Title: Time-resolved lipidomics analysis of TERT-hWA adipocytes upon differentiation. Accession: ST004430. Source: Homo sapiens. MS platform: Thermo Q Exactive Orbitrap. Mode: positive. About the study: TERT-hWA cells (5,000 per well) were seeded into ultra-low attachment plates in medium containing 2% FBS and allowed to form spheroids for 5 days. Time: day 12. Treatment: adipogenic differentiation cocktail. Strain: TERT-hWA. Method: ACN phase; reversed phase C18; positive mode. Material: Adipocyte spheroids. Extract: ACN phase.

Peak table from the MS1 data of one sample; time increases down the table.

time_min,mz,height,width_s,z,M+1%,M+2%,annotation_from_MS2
5.01,744.5841,4.4e5,14,1,35,-,C38H82NO12+
5.05,747.5346,3.5e5,11,2,87,-,
5.10,725.5213,4.9e5,11,2,83,-,
5.10,700.5576,4.2e5,16,1,45,-,C36H78NO11+
5.14,431.3848,1.7e6,11,1,26,-,
5.14,408.3091,9.0e5,11,1,25,-,
5.14,703.5084,6.1e5,13,2,71,-,
5.14,424.2827,2.4e5,11,-,-,-,
5.18,681.4950,7.2e5,13,2,79,-,
5.18,377.2690,4.9e5,11,-,-,-,C23H37O4+
5.18,656.5314,3.8e5,19,1,37,-,
5.18,399.2510,2.3e5,13,-,-,-,
5.27,659.4820,7.2e5,11,2,71,-,
5.32,637.4688,7.3e5,11,2,68,-,
5.32,448.3212,3.1e5,11,-,-,-,
5.32,612.5049,3.1e5,11,-,-,-,
5.36,615.4558,8.1e5,11,2,67,-,
5.36,628.1953,6.8e5,13,1,52,40,
5.40,593.4427,7.8e5,13,2,57,-,
5.40,568.4789,3.1e5,11,-,-,-,C30H66NO8+
5.45,393.2975,8.1e5,37,1,25,-,
5.45,284.2950,7.5e5,16,1,22,-,
5.45,634.4473,6.2e5,8,1,44,-,
5.45,571.3793,3.8e5,11,1,43,-,
5.45,606.4160,2.5e5,11,-,-,-,
5.49,571.4296,6.9e5,11,2,65,-,
5.49,524.4525,2.6e5,13,-,-,-,
5.58,549.4164,5.6e5,13,2,65,-,
5.62,527.4029,5.9e5,11,2,41,-,
5.62,436.3178,4.9e5,16,-,-,-,
5.62,413.2378,4.0e5,16,-,-,-,
5.62,391.2430,3.8e5,11,-,-,-,
5.62,413.2435,3.5e5,13,-,-,-,
5.62,480.4262,2.9e5,11,-,-,-,
5.67,391.2846,2.3e8,11,1,27,4,
5.67,436.3424,1.2e8,13,1,29,4,
5.67,413.2664,5.7e7,13,1,27,3,
5.67,803.5435,2.0e7,11,1,53,16,
5.67,429.2406,1.0e7,16,1,28,5,
5.67,279.1592,5.7e6,13,1,17,1,C16H23O4+
